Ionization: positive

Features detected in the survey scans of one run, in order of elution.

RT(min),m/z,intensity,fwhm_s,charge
17.86,239.890,7.0e1,3,-
17.86,199.986,3.3e1,3,-
17.86,130.008,2.4e1,7,-
17.86,127.964,2.1e1,10,-
17.86,163.990,2.0e1,14,-
17.86,139.469,1.9e1,4,-
17.86,356.822,1.7e1,6,-
17.88,253.905,6.2e1,5,-
17.88,437.786,1.1e1,4,-
17.88,341.807,5.5e1,5,-
17.88,354.833,3.8e1,3,-
17.88,217.866,3.4e1,5,-
17.88,355.838,2.1e1,4,-
17.88,295.860,1.8e1,3,-
17.89,253.909,6.6e1,3,-
17.89,174.952,4.7e1,4,-
17.89,133.928,3.4e1,4,-
17.89,144.978,1.8e1,4,-
17.90,379.802,1.3e1,5,-
17.91,201.973,6.5e1,3,-
17.91,167.985,1.2e1,8,-
17.92,320.876,3.6e1,3,-
17.93,421.794,2.4e1,5,-
17.94,270.893,4.5e1,8,-
17.94,420.793,2.8e1,4,-
17.94,291.862,1.5e1,4,-
17.94,151.955,1.4e1,6,-
17.94,145.935,4.7e1,5,-
17.94,117.939,3.7e1,6,-
17.94,137.989,2.8e1,4,-
17.94,155.985,2.3e1,6,-
17.94,294.860,2.1e1,4,-
17.95,171.993,6.7e1,13,-
17.95,112.957,5.7e1,15,-
17.95,115.966,3.8e1,7,-
17.95,158.002,3.3e1,10,-
17.95,110.517,2.7e1,8,-
17.96,169.979,6.6e1,13,-
17.96,275.890,6.2e1,13,-
17.96,254.912,2.3e1,4,-
17.96,136.458,1.2e1,5,-
17.97,453.783,6.6e1,15,-
17.97,156.968,4.5e1,7,-
17.97,109.022,2.4e1,9,-
17.97,153.000,2.3e1,4,-
17.97,180.989,2.0e1,6,-
17.97,454.781,1.8e1,6,-
17.97,434.710,1.3e1,3,-
17.98,408.782,6.9e1,6,-
17.98,110.520,3.6e1,11,-
17.98,126.965,3.6e1,6,-
17.99,114.968,7.2e1,24,-
17.99,512.819,3.7e1,4,-
17.99,242.885,2.6e1,4,-
17.99,454.775,1.2e1,8,-
17.99,143.040,1.2e1,5,-
17.99,363.788,4.9e1,3,-
17.99,276.904,2.6e1,4,-
17.99,145.984,1.5e1,2,-
18.00,256.888,3.4e1,4,-
18.00,184.984,2.8e1,5,-
18.01,509.715,1.7e1,5,-
18.01,334.795,1.7e1,3,-
18.01,148.471,1.3e1,8,-
18.02,525.706,1.7e1,5,-
18.03,303.885,5.7e1,3,-
18.03,304.888,4.2e1,6,-
18.03,263.870,3.5e1,5,-
18.03,145.928,2.6e1,3,-
18.03,140.992,1.7e1,9,-
18.03,172.956,1.5e1,5,-
18.03,358.821,1.2e1,5,-
18.04,131.968,2.9e1,5,-
18.04,262.865,2.6e1,6,-
18.04,102.014,1.6e1,6,-
18.04,131.929,1.5e1,7,-
18.05,146.975,2.5e1,9,-
18.05,129.965,1.6e1,4,-
18.05,125.471,1.3e1,5,-
18.05,294.859,1.3e1,4,-
18.05,238.368,2.2e1,12,-
18.05,293.850,1.2e1,4,-
18.06,409.774,2.2e1,6,-
18.07,218.869,1.3e1,5,-
18.08,140.963,2.0e1,4,-
18.10,127.452,1.3e1,6,-
18.11,276.895,3.6e1,6,-
18.13,117.935,2.6e1,9,-
18.13,304.893,2.4e1,9,-
18.13,247.863,1.8e1,3,-
18.14,408.791,6.5e1,6,-
18.14,480.719,2.6e1,8,-
18.14,409.768,1.2e1,3,-
18.17,259.890,4.0e1,12,-
18.17,262.856,2.0e1,10,-
18.18,263.866,5.1e1,20,-
18.18,512.824,1.8e1,5,-
18.19,318.793,3.3e1,6,-
18.19,244.872,2.7e1,7,-
18.20,115.967,4.0e1,17,-
18.20,112.013,2.3e1,6,-
18.20,217.859,1.5e1,4,-
18.21,363.786,6.0e1,9,-
18.21,145.931,4.0e1,10,-
18.21,300.908,1.2e1,4,-
18.22,235.874,1.7e1,6,-
18.23,108.965,1.2e1,9,-
18.24,248.870,1.2e1,6,-
18.25,363.794,3.9e1,7,-
18.26,193.926,1.7e1,6,-
18.27,159.971,5.8e1,4,-
18.27,100.510,1.6e1,11,-
18.27,156.968,1.7e1,10,-
18.27,100.507,1.6e1,5,-
18.29,143.961,5.0e1,37,-
18.30,117.934,2.8e1,4,-
18.32,260.876,1.2e1,3,-
18.32,145.936,4.1e1,6,-
18.32,184.987,2.0e1,10,-
18.32,158.002,1.5e1,9,-
18.32,100.932,1.4e1,5,-
18.33,241.884,3.2e1,4,-
18.35,244.868,1.9e1,6,-
18.35,137.961,1.2e1,5,-
18.36,408.783,2.9e1,5,-
18.36,110.018,2.3e1,6,-
18.36,112.959,2.2e1,16,-
18.38,145.927,3.4e1,7,-
18.38,129.956,1.2e1,5,-
18.39,363.792,1.9e1,4,-
18.39,100.937,1.4e1,6,-
18.40,135.947,1.9e1,8,-
18.43,115.963,1.6e1,5,-
18.43,146.938,2.5e1,9,-
18.45,115.970,2.3e1,5,-
18.45,111.966,1.7e1,4,-
18.45,217.860,1.2e1,7,-
18.47,241.885,1.9e1,4,-
18.47,158.000,1.4e1,4,-
18.48,128.953,6.8e1,18,-
18.49,408.783,2.4e1,3,-
18.51,263.867,3.0e1,13,-
18.52,217.865,1.2e1,5,-
18.53,193.923,1.8e1,3,-
18.53,156.968,1.2e1,3,-
18.53,184.983,1.1e1,4,-
18.54,139.969,5.0e1,4,-
18.54,126.968,1.7e1,5,-
18.54,303.879,1.2e1,4,-
18.55,107.953,1.4e1,9,-
18.56,258.889,5.3e1,14,-
18.59,114.965,2.3e1,3,-
18.59,182.988,1.6e1,3,-
18.59,154.963,1.3e1,3,-
18.60,163.940,1.4e1,5,-
18.62,186.957,4.3e1,15,-
18.62,142.965,3.7e1,4,-
18.62,111.973,1.3e1,4,-
18.64,118.943,6.9e1,63,-
18.64,246.860,4.1e1,6,-
18.66,130.966,5.4e1,6,-
18.66,158.010,1.2e1,6,-
18.67,107.954,2.2e1,8,-
18.67,115.966,1.2e1,5,-
18.68,135.944,3.0e1,5,-
18.69,139.962,3.3e1,3,-
18.69,241.892,1.5e1,4,-
18.69,114.964,1.4e1,3,-
18.71,159.968,2.4e1,3,-
18.72,408.781,1.9e1,4,-
18.74,145.929,4.5e1,5,-
18.74,128.954,4.4e1,12,-
18.75,258.884,3.7e1,4,-
18.76,182.979,1.9e1,4,-
18.76,262.860,1.3e1,4,-
18.76,130.968,4.7e1,9,-
18.76,246.867,2.9e1,5,-
18.76,163.939,1.5e1,5,-
18.76,241.885,1.4e1,5,-
18.78,143.957,3.2e1,4,-
18.79,235.870,1.3e1,5,-
18.81,159.968,1.7e1,3,-
18.81,408.789,1.3e1,4,-
18.82,263.864,2.0e1,6,-
18.83,114.965,1.9e1,4,-
18.83,193.924,1.2e1,4,-
18.84,186.961,3.0e1,12,-
18.85,258.888,4.1e1,5,-
18.85,142.965,2.9e1,4,-
18.85,100.933,2.8e1,26,-
18.85,112.960,1.5e1,3,-
18.86,143.961,3.6e1,19,1
18.86,135.951,3.3e1,5,-
18.90,128.954,4.3e1,3,-
18.93,130.968,4.1e1,5,-
18.93,135.947,4.0e1,30,-
18.93,142.962,2.8e1,8,-
18.93,258.882,2.8e1,4,-
18.96,159.966,1.8e1,7,-
18.96,408.778,1.2e1,4,-
18.98,163.943,1.7e1,15,-
18.99,258.886,2.1e1,6,-
19.02,130.966,3.5e1,5,-
19.04,100.932,1.7e1,12,-
19.04,241.885,1.4e1,4,-
19.04,139.967,2.4e1,3,-
19.09,107.949,2.6e1,4,-
19.09,258.890,1.7e1,5,-
19.09,145.929,4.2e1,5,-
19.09,182.975,1.4e1,4,-
19.09,408.793,1.3e1,7,-
19.10,163.944,1.2e1,4,-
19.11,107.956,1.7e1,5,-
19.13,128.952,4.3e1,12,-
19.13,142.961,2.4e1,8,-
19.14,100.937,1.4e1,6,-
19.15,263.865,2.0e1,4,-
19.17,186.955,2.4e1,7,-
19.17,146.936,2.3e1,5,-
19.19,246.861,1.2e1,5,-
19.20,145.933,4.6e1,6,-
19.22,159.970,1.4e1,6,-
19.23,163.941,1.9e1,8,-
19.25,143.961,3.1e1,5,-
19.26,113.964,6.4e1,7,-
19.27,186.960,2.4e1,4,-
19.28,100.937,1.7e1,3,-
19.30,159.970,1.5e1,7,-
19.31,117.936,5.4e1,22,-
19.31,408.778,1.2e1,7,-
19.31,258.882,2.2e1,7,-
19.33,142.961,1.8e1,3,-
19.35,100.931,1.5e1,4,-
19.36,139.966,1.9e1,7,-
19.36,143.963,3.6e1,6,-
19.41,113.963,6.0e1,2,-
19.41,186.956,2.7e1,6,-
19.42,130.970,3.5e1,6,-
